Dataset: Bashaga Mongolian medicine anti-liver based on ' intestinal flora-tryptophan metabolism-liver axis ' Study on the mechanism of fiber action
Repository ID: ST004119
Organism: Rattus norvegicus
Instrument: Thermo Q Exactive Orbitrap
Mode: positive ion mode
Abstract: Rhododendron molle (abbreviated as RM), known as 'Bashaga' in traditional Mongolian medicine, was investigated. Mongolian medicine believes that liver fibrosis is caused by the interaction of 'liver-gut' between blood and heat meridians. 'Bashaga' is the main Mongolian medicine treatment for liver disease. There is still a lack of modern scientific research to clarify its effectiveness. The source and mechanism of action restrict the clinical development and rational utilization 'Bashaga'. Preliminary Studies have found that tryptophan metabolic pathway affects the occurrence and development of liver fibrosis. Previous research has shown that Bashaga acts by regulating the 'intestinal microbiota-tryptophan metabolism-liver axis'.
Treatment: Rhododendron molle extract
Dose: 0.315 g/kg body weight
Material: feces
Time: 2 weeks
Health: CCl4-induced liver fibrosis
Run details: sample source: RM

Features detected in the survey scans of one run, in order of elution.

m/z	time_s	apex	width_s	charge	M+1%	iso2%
144.066	491	1.0e6	11	-	-	-
282.279	491	5.3e5	7	-	-	-
501.303	491	4.4e5	11	-	-	-
317.269	491	2.1e5	17	-	-	-
337.273	493	1.2e6	9	-	-	-
271.227	493	1.0e6	9	-	-	-
272.258	493	6.8e5	9	-	-	-
305.247	493	4.8e5	15	-	-	-
442.376	493	3.9e5	11	-	-	-
225.221	493	3.3e5	9	-	-	-
659.353	493	3.2e5	18	-	-	-
323.258	493	3.1e5	15	-	-	-
309.261	493	3.1e5	13	-	-	-
435.346	493	2.2e5	26	-	-	-
261.185	493	1.9e5	15	-	-	-
468.308	495	1.1e6	9	-	-	-
237.221	495	9.9e5	9	-	-	-
255.232	495	8.2e5	9	-	-	-
405.300	495	8.0e5	15	-	-	-
207.174	495	7.4e5	13	-	-	-
312.362	495	5.8e5	13	1	21	-
219.211	495	5.2e5	11	-	-	-
327.268	495	3.4e5	15	-	-	-
473.308	495	2.8e5	17	-	-	-
469.294	495	2.2e5	11	-	-	-
411.216	495	2.1e5	11	-	-	-
786.447	495	1.9e5	31	-	-	-
359.294	498	2.6e6	7	-	-	-
205.159	498	2.3e6	9	-	-	-
204.138	498	1.8e6	7	-	-	-
193.159	498	1.5e6	9	-	-	-
177.164	498	1.5e6	11	-	-	-
189.164	498	1.3e6	15	1	15	-
219.174	498	1.2e6	9	-	-	-
233.190	498	1.1e6	9	-	-	-
175.148	498	1.1e6	11	-	-	-
397.310	498	8.5e5	11	-	-	-
203.179	498	8.1e5	11	-	-	-
187.148	498	7.9e5	9	-	-	-
245.190	498	7.8e5	9	-	-	-
391.336	498	7.8e5	9	-	-	-
201.164	498	7.6e5	9	-	-	-
215.179	498	7.6e5	9	-	-	-
221.190	498	7.5e5	9	-	-	-
515.334	498	5.7e5	13	1	32	-
475.341	498	5.5e5	13	1	38	-
133.101	498	5.1e5	13	-	-	-
544.337	498	5.1e5	9	1	43	-
347.258	498	5.1e5	9	-	-	-
313.252	498	5.0e5	9	-	-	-
173.133	498	4.7e5	13	-	-	-
259.206	498	4.5e5	11	-	-	-
485.361	498	4.5e5	9	-	-	-
716.442	498	4.3e5	15	1	66	-
159.117	498	4.2e5	13	-	-	-
305.211	498	3.6e5	11	-	-	-
247.206	498	3.4e5	9	-	-	-
119.086	498	3.4e5	13	-	-	-
229.195	498	3.4e5	11	-	-	-
702.462	498	3.1e5	15	-	-	-
213.164	498	2.6e5	9	-	-	-
339.253	498	2.4e5	22	-	-	-
153.127	498	2.1e5	11	-	-	-
505.351	498	2.1e5	24	-	-	-
468.384	498	2.0e5	13	-	-	-
489.319	498	1.9e5	31	-	-	-
337.237	500	1.7e6	9	-	-	-
299.258	500	1.4e6	20	1	33	19
487.340	500	8.7e5	9	-	-	-
312.253	500	6.0e5	24	-	-	-
320.104	500	4.5e5	9	-	-	-
231.174	500	4.3e5	15	-	-	-
572.436	500	4.2e5	7	-	-	-
383.294	500	3.4e5	11	-	-	-
465.357	500	3.3e5	18	-	-	-
285.242	500	2.3e5	11	-	-	-
241.252	500	2.1e5	9	-	-	-
427.283	500	2.0e5	22	-	-	-
151.075	500	1.9e5	20	-	-	-
343.263	500	1.9e5	15	-	-	-
415.303	502	1.8e6	11	1	25	-
295.227	502	1.8e6	22	-	-	-
317.209	502	1.3e6	20	1	23	-
418.298	502	9.7e5	11	-	-	-
170.060	502	9.4e5	9	-	-	-
608.431	502	7.7e5	9	1	40	-
528.411	502	6.6e5	7	-	-	-
480.345	502	6.4e5	11	-	-	-
258.243	502	5.9e5	17	-	-	-
179.143	502	5.5e5	13	-	-	-
484.384	504	9.1e5	9	-	-	-
331.265	504	6.1e5	20	-	-	-
482.360	504	4.2e5	9	-	-	-
456.355	504	2.9e5	11	-	-	-
265.180	504	2.5e5	20	-	-	-
403.284	504	2.0e5	28	-	-	-
130.164	504	2.0e5	11	-	-	-
389.268	504	1.9e5	9	-	-	-
371.367	506	1.6e6	94	-	-	-
440.358	506	1.2e6	11	-	-	-
377.269	506	7.8e5	11	-	-	-
267.232	506	6.5e5	22	-	-	-
471.273	506	3.1e5	11	-	-	-
441.300	508	1.8e6	9	1	37	-
468.308	508	1.5e6	9	1	25	-
396.332	508	1.0e6	9	-	-	-
315.253	508	8.1e5	9	-	-	-
221.117	508	6.2e5	9	-	-	-
471.345	508	6.1e5	11	1	36	-
431.352	508	3.9e5	11	-	-	-
161.096	508	3.4e5	9	-	-	-
413.267	508	3.3e5	11	-	-	-
330.264	511	2.3e6	9	-	-	-
311.258	511	1.3e6	17	-	-	-
245.226	511	1.2e6	11	1	17	-
341.284	511	1.0e6	9	-	-	-
335.279	511	9.9e5	9	-	-	-
291.253	511	7.2e5	9	-	-	-
355.178	511	7.0e5	11	-	-	-
313.235	511	5.0e5	9	-	-	-
352.305	511	4.4e5	9	-	-	-
296.230	511	4.4e5	15	-	-	-
357.262	511	4.3e5	9	-	-	-
197.154	511	3.1e5	15	-	-	-
396.204	511	2.8e5	9	-	-	-
630.442	511	2.3e5	9	-	-	-
165.127	511	2.0e5	46	-	-	-
417.300	511	1.9e5	11	-	-	-
351.250	513	2.4e6	13	1	21	-
385.310	513	3.8e5	13	-	-	-
603.425	513	3.5e5	7	-	-	-
272.258	513	3.2e5	13	-	-	-
586.415	513	2.9e5	9	-	-	-
314.287	515	6.6e5	13	-	-	-
453.357	515	5.5e5	15	1	36	-
322.274	515	4.2e5	11	-	-	-
391.320	517	2.0e6	9	1	32	-
542.390	517	6.5e5	9	-	-	-
481.293	517	6.3e5	9	1	30	-
485.325	517	3.1e5	15	-	-	-
312.261	517	2.8e5	17	-	-	-
373.310	517	2.8e5	15	-	-	-
367.263	517	2.1e5	9	-	-	-
372.371	519	5.0e5	79	-	-	-
265.253	519	4.9e5	9	-	-	-
456.405	519	4.1e5	11	-	-	-
283.263	519	4.0e5	11	-	-	-
301.274	519	3.7e5	7	-	-	-
247.242	519	3.7e5	9	-	-	-
601.333	519	3.5e5	20	-	-	-
717.395	519	3.4e5	24	1	52	-
461.363	519	3.3e5	33	-	-	-
375.289	519	3.1e5	13	-	-	-
514.322	519	2.1e5	57	-	-	-
291.268	519	2.1e5	15	-	-	-
163.075	519	2.1e5	33	-	-	-
453.319	522	2.5e6	9	-	-	-
484.342	522	2.0e6	11	1	28	-
391.336	522	1.8e6	9	1	32	-
371.294	522	1.3e6	11	-	-	-
501.355	522	1.2e6	17	1	29	-
498.364	522	9.3e5	13	-	-	-
312.687	522	8.1e5	9	-	-	-
245.190	522	7.5e5	9	-	-	-
349.154	522	7.2e5	9	-	-	-
313.252	522	6.3e5	13	-	-	-
499.377	522	5.6e5	35	1	41	-
225.091	522	5.4e5	9	-	-	-
200.228	522	5.2e5	61	-	-	-
259.206	522	4.7e5	13	-	-	-
209.096	522	3.9e5	17	-	-	-
313.684	522	3.0e5	9	-	-	-
476.345	522	2.6e5	35	-	-	-
605.311	522	2.2e5	9	-	-	-
455.315	524	2.4e6	11	1	30	-
146.060	524	8.3e5	13	-	-	-
192.065	524	5.0e5	13	-	-	-
331.263	524	4.8e5	13	-	-	-
176.156	524	4.5e5	9	-	-	-
548.337	524	2.9e5	11	-	-	-
650.467	524	2.0e5	37	-	-	-
481.329	526	6.3e5	17	-	-	-
497.323	526	4.8e5	11	-	-	-
588.329	526	4.5e5	15	1	42	-
566.348	526	3.0e5	13	-	-	-
517.388	526	2.1e5	35	-	-	-
349.235	528	1.4e6	9	1	19	-
249.185	528	1.2e6	9	-	-	-
421.346	528	1.0e6	9	1	34	-
369.279	528	9.5e5	9	-	-	-
407.331	528	8.0e5	11	-	-	-
454.337	528	7.4e5	9	-	-	-
387.289	528	6.2e5	9	-	-	-
309.242	528	6.2e5	39	-	-	-
495.308	528	4.9e5	35	1	33	-
391.284	528	4.8e5	20	-	-	-
112.520	528	3.9e5	81	-	-	-
508.376	528	3.0e5	9	1	53	-
774.484	528	2.3e5	17	-	-	-
401.305	530	1.5e6	9	-	-	-
